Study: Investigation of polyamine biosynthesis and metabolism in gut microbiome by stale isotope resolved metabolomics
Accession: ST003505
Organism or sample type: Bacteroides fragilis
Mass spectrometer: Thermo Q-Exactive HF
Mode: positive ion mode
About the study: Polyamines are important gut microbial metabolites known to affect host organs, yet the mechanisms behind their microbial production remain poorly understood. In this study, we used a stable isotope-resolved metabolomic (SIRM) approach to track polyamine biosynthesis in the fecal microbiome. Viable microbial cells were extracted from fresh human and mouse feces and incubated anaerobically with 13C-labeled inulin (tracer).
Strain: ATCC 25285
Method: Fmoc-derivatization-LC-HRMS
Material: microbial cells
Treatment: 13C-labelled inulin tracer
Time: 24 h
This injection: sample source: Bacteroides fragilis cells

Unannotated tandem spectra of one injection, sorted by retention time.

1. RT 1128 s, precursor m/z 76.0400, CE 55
Mz 51.8862 Int 54
Mz 55.6021 Int 43
Mz 56.9657 Int 50
Mz 57.0344 Int 50
Mz 58.0296 Int 292
Mz 62.8515 Int 46
Mz 65.2736 Int 50
Mz 65.3740 Int 52
Mz 65.7012 Int 42
Mz 68.0696 Int 63
Mz 73.8774 Int 44
Mz 76.0400 Int 1000

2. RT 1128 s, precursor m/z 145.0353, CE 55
Mz 62.9299 Int 772
Mz 70.9251 Int 25
Mz 70.9713 Int 30
Mz 74.0871 Int 30
Mz 77.0342 Int 25
Mz 78.9977 Int 75
Mz 84.9603 Int 217
Mz 97.0083 Int 209
Mz 103.9561 Int 151
Mz 104.0090 Int 26
Mz 117.0395 Int 26
Mz 117.0706 Int 29
Mz 120.0238 Int 57
Mz 121.9665 Int 1000
Mz 122.0195 Int 311
Mz 145.0355 Int 40

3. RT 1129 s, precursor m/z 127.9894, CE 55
Mz 55.9352 Int 794
Mz 56.9522 Int 307
Mz 81.0704 Int 451
Mz 82.0659 Int 481
Mz 92.0004 Int 340
Mz 110.0239 Int 369
Mz 118.0351 Int 1000
Mz 124.0187 Int 451

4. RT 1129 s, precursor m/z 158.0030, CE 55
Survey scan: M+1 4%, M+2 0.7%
Mz 60.9873 Int 35
Mz 78.9978 Int 378
Mz 97.0082 Int 1000
Mz 106.9924 Int 393
Mz 120.0239 Int 73
Mz 125.0028 Int 505
Mz 130.0083 Int 32
Mz 148.0186 Int 31

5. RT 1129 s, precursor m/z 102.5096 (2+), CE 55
Mz 60.9873 Int 113
Mz 78.9977 Int 333
Mz 97.0081 Int 1000
Mz 120.0239 Int 183

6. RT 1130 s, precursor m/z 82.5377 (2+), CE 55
Mz 55.0551 Int 56
Mz 56.0503 Int 56
Mz 56.9656 Int 313
Mz 59.5219 Int 62
Mz 62.0246 Int 72
Mz 67.5107 Int 54
Mz 71.0298 Int 1000
Mz 71.5302 Int 62
Mz 72.0287 Int 92
Mz 76.5158 Int 40
Mz 78.0376 Int 24
Mz 79.0186 Int 29
Mz 80.0350 Int 271
Mz 80.5357 Int 24
Mz 80.9320 Int 23
Mz 81.0340 Int 21
Mz 82.5378 Int 282
Mz 91.5429 Int 30
Mz 100.0249 Int 226
Mz 101.0256 Int 27
Mz 118.0354 Int 64
Mz 121.9582 Int 47
Mz 123.0405 Int 24
Mz 148.9690 Int 51

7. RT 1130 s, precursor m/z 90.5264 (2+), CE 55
Mz 56.9657 Int 112
Mz 59.2320 Int 20
Mz 60.7051 Int 22
Mz 65.0394 Int 23
Mz 67.5106 Int 45
Mz 68.9529 Int 1000
Mz 71.9300 Int 43
Mz 72.9379 Int 138
Mz 76.5159 Int 21
Mz 77.1723 Int 21
Mz 87.0047 Int 189
Mz 87.5048 Int 36
Mz 96.0099 Int 51
Mz 97.0100 Int 26
Mz 98.4711 Int 26
Mz 98.5125 Int 41
Mz 108.9585 Int 24
Mz 113.9641 Int 527
Mz 114.9639 Int 27
Mz 115.9643 Int 70
Mz 116.9723 Int 21
Mz 117.9599 Int 30
Mz 131.9744 Int 184
Mz 154.9901 Int 31

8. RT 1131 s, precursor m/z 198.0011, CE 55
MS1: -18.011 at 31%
Mz 97.0082 Int 34
Mz 106.9923 Int 20
Mz 125.0027 Int 23
Mz 141.0698 Int 30
Mz 152.0622 Int 59
Mz 153.0703 Int 77
Mz 156.9746 Int 108
Mz 174.9851 Int 1000
Mz 175.9847 Int 28
Mz 176.0139 Int 28
Mz 179.9908 Int 25
Mz 198.0012 Int 127

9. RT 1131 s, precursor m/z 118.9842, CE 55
Mz 58.0660 Int 1000
Mz 59.0738 Int 904
Mz 60.0772 Int 40
Mz 60.9872 Int 31
Mz 68.0164 Int 28
Mz 68.9529 Int 102
Mz 72.9379 Int 31
Mz 76.9336 Int 40
Mz 76.9471 Int 22
Mz 78.9977 Int 163
Mz 91.0548 Int 627
Mz 92.0582 Int 30
Mz 97.0082 Int 747
Mz 102.0137 Int 55
Mz 113.0624 Int 22

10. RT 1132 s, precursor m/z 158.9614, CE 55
Mz 55.9353 Int 38
Mz 60.9872 Int 35
Mz 78.9977 Int 418
Mz 97.0081 Int 1000
Mz 106.9924 Int 386
Mz 120.0239 Int 68
Mz 125.0028 Int 507
Mz 130.0080 Int 31
Mz 148.0186 Int 44

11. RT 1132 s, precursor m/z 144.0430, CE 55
Mz 56.9656 Int 73
Mz 60.9873 Int 68
Mz 62.9299 Int 403
Mz 62.9789 Int 34
Mz 73.9423 Int 34
Mz 73.9509 Int 30
Mz 73.9709 Int 29
Mz 73.9805 Int 28
Mz 78.9976 Int 196
Mz 84.9603 Int 491
Mz 97.0081 Int 1000
Mz 102.0136 Int 66
Mz 102.8937 Int 95
Mz 102.9706 Int 88
Mz 103.9560 Int 67
Mz 116.0023 Int 68
Mz 116.9721 Int 58
Mz 120.0240 Int 580
Mz 120.9811 Int 52
Mz 121.0080 Int 79
Mz 121.9665 Int 570
Mz 122.0196 Int 129
Mz 134.0130 Int 64
Mz 138.0344 Int 304
Mz 139.0184 Int 108

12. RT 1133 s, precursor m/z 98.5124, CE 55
Mz 55.9352 Int 52
Mz 56.9431 Int 144
Mz 56.9656 Int 485
Mz 57.9355 Int 33
Mz 61.0305 Int 21
Mz 67.9524 Int 47
Mz 68.9528 Int 1000
Mz 70.0658 Int 45
Mz 71.0500 Int 24
Mz 72.9378 Int 204
Mz 81.0704 Int 59
Mz 81.9919 Int 21
Mz 87.0045 Int 82
Mz 90.9481 Int 103
Mz 96.0096 Int 23

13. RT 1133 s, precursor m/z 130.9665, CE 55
Mz 60.9873 Int 87
Mz 71.9301 Int 51
Mz 78.9977 Int 267
Mz 88.1126 Int 38
Mz 89.9404 Int 28
Mz 97.0081 Int 1000
Mz 102.0134 Int 36
Mz 107.9507 Int 29
Mz 120.0239 Int 203
Mz 125.9611 Int 24

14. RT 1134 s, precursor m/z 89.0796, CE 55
Mz 55.9352 Int 26
Mz 60.9585 Int 54
Mz 67.9525 Int 189
Mz 68.9528 Int 1000
Mz 70.0658 Int 36
Mz 72.0451 Int 56
Mz 72.9379 Int 110
Mz 87.0047 Int 172
Mz 89.0796 Int 415

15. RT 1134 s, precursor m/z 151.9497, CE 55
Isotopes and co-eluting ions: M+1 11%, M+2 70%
Mz 65.0507 Int 24
Mz 76.9756 Int 27
Mz 79.0549 Int 44
Mz 81.0705 Int 50
Mz 82.9289 Int 30
Mz 84.9445 Int 122
Mz 86.9933 Int 85
Mz 93.0705 Int 26
Mz 95.0862 Int 34
Mz 97.0081 Int 103
Mz 100.0249 Int 195
Mz 100.9392 Int 71
Mz 105.0037 Int 175
Mz 105.0703 Int 44
Mz 106.0046 Int 28
Mz 107.0495 Int 31
Mz 107.0856 Int 26
Mz 107.9603 Int 1000
Mz 108.9614 Int 76
Mz 109.1015 Int 24
Mz 118.0350 Int 35
Mz 118.9496 Int 43
Mz 123.0405 Int 35
Mz 123.9645 Int 28
Mz 128.0195 Int 136
Mz 128.9866 Int 48
Mz 134.0393 Int 34
Mz 146.0301 Int 50

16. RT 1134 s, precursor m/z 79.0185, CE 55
Mz 53.0395 Int 21
Mz 56.9656 Int 1000
Mz 58.5054 Int 28
Mz 60.0451 Int 22
Mz 60.9873 Int 178
Mz 67.5106 Int 199
Mz 72.9378 Int 80
Mz 76.5159 Int 136
Mz 79.0185 Int 36

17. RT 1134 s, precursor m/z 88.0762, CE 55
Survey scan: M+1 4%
Mz 70.0659 Int 11
Mz 71.0136 Int 7
Mz 88.0763 Int 1000

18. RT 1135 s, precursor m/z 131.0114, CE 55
Mz 60.9873 Int 48
Mz 71.9300 Int 50
Mz 78.9977 Int 211
Mz 88.1127 Int 28
Mz 97.0081 Int 1000
Mz 102.0135 Int 30
Mz 107.9509 Int 32
Mz 120.0239 Int 230
Mz 125.9612 Int 35

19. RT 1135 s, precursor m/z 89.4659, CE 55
Mz 55.9352 Int 26
Mz 56.9656 Int 80
Mz 60.9585 Int 50
Mz 67.9525 Int 79
Mz 68.9528 Int 1000
Mz 71.9301 Int 27
Mz 72.0450 Int 70
Mz 72.9379 Int 187
Mz 87.0046 Int 305

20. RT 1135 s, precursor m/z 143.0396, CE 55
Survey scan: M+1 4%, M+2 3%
Mz 60.9484 Int 80
Mz 60.9873 Int 129
Mz 65.8964 Int 89
Mz 67.0386 Int 116
Mz 78.9977 Int 310
Mz 84.9604 Int 81
Mz 97.0081 Int 831
Mz 120.0239 Int 1000
Mz 138.0342 Int 412
Mz 143.0401 Int 82

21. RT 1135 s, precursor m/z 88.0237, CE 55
Mz 67.9525 Int 1000
Mz 70.0659 Int 902
Mz 88.0221 Int 777

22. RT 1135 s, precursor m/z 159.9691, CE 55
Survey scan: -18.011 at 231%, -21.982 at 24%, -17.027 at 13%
Mz 55.9352 Int 207
Mz 56.9431 Int 45
Mz 71.9301 Int 20
Mz 72.9379 Int 173
Mz 78.9977 Int 208
Mz 90.9483 Int 115
Mz 97.0081 Int 1000
Mz 103.0546 Int 40
Mz 106.9924 Int 178
Mz 107.9508 Int 30
Mz 107.9958 Int 54
Mz 108.9967 Int 43
Mz 113.9640 Int 172
Mz 120.0239 Int 138
Mz 125.0028 Int 334
Mz 125.9613 Int 30
Mz 126.0061 Int 68
Mz 127.0068 Int 51
Mz 128.9510 Int 71
Mz 130.0082 Int 34
Mz 131.0494 Int 23
Mz 131.9745 Int 62
Mz 135.9454 Int 36
Mz 138.0343 Int 191
Mz 146.0308 Int 21
Mz 146.9615 Int 27
Mz 148.0182 Int 39
Mz 154.9903 Int 20

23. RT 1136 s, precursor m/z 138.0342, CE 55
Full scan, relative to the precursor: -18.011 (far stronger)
Mz 67.9817 Int 419
Mz 69.0343 Int 367
Mz 77.0864 Int 302
Mz 79.0550 Int 328
Mz 79.9135 Int 367
Mz 79.9160 Int 334
Mz 91.0549 Int 344
Mz 114.9713 Int 1000
Mz 115.9703 Int 488

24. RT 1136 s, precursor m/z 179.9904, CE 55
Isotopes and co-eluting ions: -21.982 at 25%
Mz 151.9081 Int 28
Mz 152.0623 Int 140
Mz 153.0701 Int 325
Mz 156.9746 Int 101
Mz 174.9852 Int 1000
Mz 178.0779 Int 661

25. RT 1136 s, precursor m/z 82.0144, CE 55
Mz 53.0395 Int 25
Mz 55.0551 Int 38
Mz 56.0504 Int 33
Mz 56.9656 Int 875
Mz 58.9986 Int 36
Mz 62.0248 Int 74
Mz 65.0394 Int 22
Mz 71.0298 Int 1000
Mz 77.0091 Int 22
Mz 78.0376 Int 32
Mz 79.0186 Int 48
Mz 79.0549 Int 182
Mz 80.0351 Int 250
Mz 82.0145 Int 48

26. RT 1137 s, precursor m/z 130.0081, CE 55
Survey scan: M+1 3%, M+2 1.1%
Mz 60.9873 Int 94
Mz 78.9977 Int 288
Mz 88.1126 Int 21
Mz 97.0081 Int 1000
Mz 102.0134 Int 28
Mz 120.0239 Int 227

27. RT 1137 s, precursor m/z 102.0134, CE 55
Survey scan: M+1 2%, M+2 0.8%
Mz 60.9873 Int 117
Mz 78.9977 Int 323
Mz 97.0081 Int 1000
Mz 102.0135 Int 21

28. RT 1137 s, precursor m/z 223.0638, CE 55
Mz 91.0548 Int 30
Mz 93.0705 Int 33
Mz 134.9815 Int 99
Mz 150.9765 Int 198
Mz 156.9870 Int 43
Mz 166.9713 Int 254
Mz 171.0028 Int 35
Mz 178.9713 Int 1000
Mz 179.9749 Int 21
Mz 184.9818 Int 54
Mz 194.9663 Int 91
Mz 196.9821 Int 36
Mz 209.0115 Int 26

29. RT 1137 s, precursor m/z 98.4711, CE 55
Mz 55.9352 Int 37
Mz 56.9430 Int 141
Mz 56.9656 Int 607
Mz 57.9356 Int 33
Mz 67.9525 Int 37
Mz 68.9528 Int 1000
Mz 70.0658 Int 50
Mz 71.0808 Int 21
Mz 72.9379 Int 239
Mz 77.9580 Int 27
Mz 81.0704 Int 70
Mz 87.0046 Int 84
Mz 90.9483 Int 96

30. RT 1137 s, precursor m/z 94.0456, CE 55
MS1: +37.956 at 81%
Mz 56.9657 Int 284
Mz 62.9653 Int 275
Mz 67.0551 Int 635
Mz 70.9056 Int 304
Mz 70.9088 Int 272
Mz 80.9321 Int 439
Mz 81.9966 Int 299
Mz 91.0019 Int 1000
Mz 91.0549 Int 470
Mz 92.0001 Int 413

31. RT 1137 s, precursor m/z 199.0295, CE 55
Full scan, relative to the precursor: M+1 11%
Mz 74.0972 Int 40
Mz 78.9977 Int 21
Mz 97.0081 Int 162
Mz 100.0762 Int 21
Mz 106.9924 Int 61
Mz 121.0078 Int 23
Mz 125.0029 Int 103
Mz 139.0183 Int 34
Mz 148.0188 Int 30
Mz 154.0735 Int 25
Mz 156.9746 Int 96
Mz 174.9851 Int 1000
Mz 175.9845 Int 93
Mz 176.0136 Int 100
Mz 176.9817 Int 62
Mz 194.0244 Int 34
Mz 199.0296 Int 21

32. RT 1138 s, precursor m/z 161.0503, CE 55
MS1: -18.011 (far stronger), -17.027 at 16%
Mz 78.9504 Int 30
Mz 78.9979 Int 60
Mz 84.9604 Int 52
Mz 97.0081 Int 217
Mz 105.0703 Int 23
Mz 114.9711 Int 118
Mz 115.9703 Int 53
Mz 120.0239 Int 101
Mz 125.0027 Int 24
Mz 127.0070 Int 25
Mz 133.0650 Int 22
Mz 137.9868 Int 37
Mz 138.0343 Int 1000
Mz 161.0502 Int 164

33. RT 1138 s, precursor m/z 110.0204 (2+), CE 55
Mz 60.7238 Int 31
Mz 63.0274 Int 34
Mz 63.0826 Int 34
Mz 65.6103 Int 34
Mz 67.0550 Int 139
Mz 67.9525 Int 65
Mz 68.4531 Int 147
Mz 68.9529 Int 1000
Mz 68.9829 Int 79
Mz 77.2063 Int 33
Mz 81.0706 Int 72
Mz 82.0145 Int 57
Mz 86.9933 Int 407
Mz 97.0080 Int 46
Mz 98.4711 Int 38
Mz 100.0249 Int 419
Mz 100.1443 Int 32
Mz 105.0038 Int 900
Mz 106.0044 Int 37
Mz 107.4763 Int 135
Mz 116.4812 Int 63
Mz 118.0351 Int 102
Mz 123.0141 Int 100
Mz 123.0406 Int 74
Mz 127.9895 Int 47
Mz 128.0196 Int 179
Mz 207.8759 Int 67
Mz 216.1333 Int 35

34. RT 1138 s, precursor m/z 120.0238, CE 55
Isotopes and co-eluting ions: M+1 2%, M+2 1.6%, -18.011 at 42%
Mz 74.1053 Int 381
Mz 78.9976 Int 740
Mz 91.0548 Int 823
Mz 97.0081 Int 1000
Mz 120.0239 Int 860

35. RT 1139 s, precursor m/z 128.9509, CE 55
Mz 60.9873 Int 36
Mz 78.9977 Int 192
Mz 97.0081 Int 1000
Mz 102.0135 Int 32
Mz 120.0239 Int 274

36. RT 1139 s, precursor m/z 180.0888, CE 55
Mz 152.0622 Int 215
Mz 153.0701 Int 472
Mz 156.9746 Int 96
Mz 174.9851 Int 1000
Mz 175.9843 Int 28
Mz 178.0779 Int 303
Mz 180.0892 Int 73

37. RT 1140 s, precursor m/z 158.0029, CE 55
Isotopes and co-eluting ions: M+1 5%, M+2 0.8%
Mz 60.9873 Int 35
Mz 78.9977 Int 387
Mz 97.0081 Int 1000
Mz 106.9924 Int 390
Mz 120.0238 Int 56
Mz 125.0028 Int 564
Mz 130.0082 Int 41
Mz 148.0186 Int 38

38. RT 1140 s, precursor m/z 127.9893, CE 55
Mz 55.9352 Int 690
Mz 85.0517 Int 465
Mz 95.0641 Int 482
Mz 118.0352 Int 1000
Mz 124.0190 Int 569
Mz 125.1464 Int 443

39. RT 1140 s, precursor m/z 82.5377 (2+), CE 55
Mz 55.0551 Int 66
Mz 56.0503 Int 52
Mz 56.9656 Int 238
Mz 58.9986 Int 32
Mz 59.5219 Int 47
Mz 62.0247 Int 38
Mz 67.5107 Int 47
Mz 71.0298 Int 1000
Mz 71.5301 Int 100
Mz 72.0286 Int 94
Mz 73.5328 Int 20
Mz 76.5159 Int 33
Mz 77.0091 Int 29
Mz 78.0377 Int 21
Mz 80.0351 Int 238
Mz 80.5355 Int 23
Mz 81.0339 Int 35
Mz 82.5378 Int 204
Mz 88.0239 Int 27
Mz 91.5429 Int 44
Mz 94.0456 Int 25
Mz 100.0248 Int 217
Mz 101.0254 Int 31
Mz 118.0353 Int 48
Mz 121.9582 Int 33
Mz 123.0405 Int 27
Mz 130.9585 Int 27
Mz 148.9691 Int 42

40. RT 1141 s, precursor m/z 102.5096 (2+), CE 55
Mz 60.9873 Int 117
Mz 78.9977 Int 334
Mz 97.0081 Int 1000
Mz 120.0239 Int 183

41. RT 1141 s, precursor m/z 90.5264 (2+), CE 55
Mz 56.9656 Int 154
Mz 65.0394 Int 66
Mz 65.2440 Int 23
Mz 65.5026 Int 22
Mz 67.5107 Int 44
Mz 68.9529 Int 1000
Mz 71.9299 Int 24
Mz 72.9379 Int 178
Mz 73.9382 Int 21
Mz 79.0185 Int 25
Mz 79.5155 Int 21
Mz 87.0047 Int 199
Mz 87.5063 Int 26
Mz 88.0048 Int 29
Mz 96.0100 Int 44
Mz 97.0100 Int 25
Mz 98.4711 Int 22
Mz 98.5126 Int 39
Mz 107.4763 Int 26
Mz 108.9588 Int 65
Mz 112.7395 Int 23
Mz 113.9641 Int 520
Mz 115.9644 Int 71
Mz 131.9745 Int 198
Mz 132.2297 Int 20
Mz 154.9904 Int 57

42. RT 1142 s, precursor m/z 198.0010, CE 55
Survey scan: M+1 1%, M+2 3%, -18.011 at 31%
Mz 97.0083 Int 31
Mz 125.0029 Int 25
Mz 141.0700 Int 27
Mz 152.0623 Int 59
Mz 153.0703 Int 84
Mz 156.9746 Int 100
Mz 174.9851 Int 1000
Mz 176.0136 Int 22
Mz 179.9902 Int 27
Mz 198.0011 Int 131

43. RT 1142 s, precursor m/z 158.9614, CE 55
Mz 55.9353 Int 46
Mz 60.9873 Int 33
Mz 72.9378 Int 23
Mz 78.9977 Int 358
Mz 97.0081 Int 1000
Mz 106.9924 Int 376
Mz 120.0240 Int 63
Mz 125.0028 Int 518
Mz 130.0082 Int 45
Mz 148.0185 Int 36

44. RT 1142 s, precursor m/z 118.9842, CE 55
Mz 58.0660 Int 1000
Mz 59.0738 Int 904
Mz 60.9874 Int 50
Mz 68.9529 Int 118
Mz 70.9836 Int 23
Mz 71.0465 Int 25
Mz 76.9338 Int 23
Mz 78.9978 Int 129
Mz 83.9893 Int 22
Mz 91.0548 Int 517
Mz 92.0583 Int 24
Mz 97.0081 Int 613
Mz 102.0135 Int 32
Mz 103.0550 Int 21

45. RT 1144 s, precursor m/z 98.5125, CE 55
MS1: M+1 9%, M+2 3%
Mz 55.9353 Int 42
Mz 56.9431 Int 118
Mz 56.9656 Int 538
Mz 57.9356 Int 28
Mz 66.0288 Int 22
Mz 67.9526 Int 23
Mz 68.9529 Int 1000
Mz 70.0658 Int 41
Mz 71.0039 Int 23
Mz 72.9379 Int 246
Mz 74.0371 Int 21
Mz 79.0548 Int 36
Mz 81.0705 Int 62
Mz 87.0047 Int 85
Mz 90.9482 Int 87
Mz 95.9685 Int 29
Mz 97.0101 Int 20

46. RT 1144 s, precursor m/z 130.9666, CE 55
Mz 60.9873 Int 86
Mz 71.9302 Int 39
Mz 78.9977 Int 276
Mz 88.1127 Int 33
Mz 89.9406 Int 24
Mz 97.0081 Int 1000
Mz 102.0137 Int 25
Mz 107.9509 Int 30
Mz 120.0239 Int 219
Mz 125.9613 Int 22

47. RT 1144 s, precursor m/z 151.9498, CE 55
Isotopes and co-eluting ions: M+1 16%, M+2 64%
Mz 61.0281 Int 25
Mz 65.9263 Int 35
Mz 67.0550 Int 27
Mz 78.9977 Int 27
Mz 81.0704 Int 25
Mz 82.0144 Int 29
Mz 82.9290 Int 33
Mz 84.9445 Int 130
Mz 86.9933 Int 85
Mz 91.0547 Int 41
Mz 97.0081 Int 158
Mz 97.0653 Int 26
Mz 100.0248 Int 227
Mz 100.9392 Int 93
Mz 101.0258 Int 34
Mz 105.0037 Int 237
Mz 105.0703 Int 30
Mz 107.9603 Int 1000
Mz 108.9615 Int 53
Mz 109.0652 Int 29
Mz 109.1018 Int 41
Mz 118.0354 Int 49
Mz 123.0403 Int 23
Mz 123.9646 Int 25
Mz 128.0198 Int 144
Mz 128.9868 Int 38
Mz 146.0306 Int 70
Mz 146.9444 Int 29

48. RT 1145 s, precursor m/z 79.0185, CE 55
Mz 56.9656 Int 1000
Mz 58.5054 Int 69
Mz 60.0452 Int 24
Mz 60.9873 Int 262
Mz 63.9986 Int 25
Mz 65.3830 Int 20
Mz 65.4188 Int 22
Mz 67.5106 Int 262
Mz 67.9784 Int 20
Mz 72.9379 Int 102
Mz 76.5158 Int 233
Mz 79.0185 Int 55
Mz 79.0219 Int 38

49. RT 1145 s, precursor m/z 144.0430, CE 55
Mz 52.9667 Int 30
Mz 56.9656 Int 80
Mz 60.9873 Int 65
Mz 62.9299 Int 496
Mz 67.8877 Int 44
Mz 71.9525 Int 38
Mz 78.9977 Int 201
Mz 84.9604 Int 573
Mz 97.0081 Int 1000
Mz 97.8684 Int 36
Mz 102.0135 Int 56
Mz 102.8937 Int 98
Mz 102.9708 Int 142
Mz 103.9561 Int 82
Mz 116.0022 Int 55
Mz 116.9722 Int 54
Mz 120.0239 Int 734
Mz 120.9812 Int 71
Mz 121.0081 Int 119
Mz 121.0272 Int 52
Mz 121.9665 Int 603
Mz 122.0196 Int 124
Mz 125.9867 Int 45
Mz 134.0127 Int 66
Mz 138.0342 Int 303
Mz 139.0183 Int 76

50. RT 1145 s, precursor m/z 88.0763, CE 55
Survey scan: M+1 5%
Mz 62.0477 Int 6
Mz 67.9525 Int 11
Mz 70.0659 Int 11
Mz 70.9984 Int 5
Mz 78.0363 Int 5
Mz 88.0763 Int 1000

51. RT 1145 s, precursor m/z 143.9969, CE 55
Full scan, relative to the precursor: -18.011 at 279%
Mz 56.8986 Int 139
Mz 62.9299 Int 481
Mz 70.0061 Int 148
Mz 75.0689 Int 162
Mz 78.9977 Int 323
Mz 84.9604 Int 687
Mz 97.0081 Int 867
Mz 106.9283 Int 159
Mz 120.0240 Int 762
Mz 121.9665 Int 1000
Mz 137.9913 Int 142
Mz 138.0346 Int 351
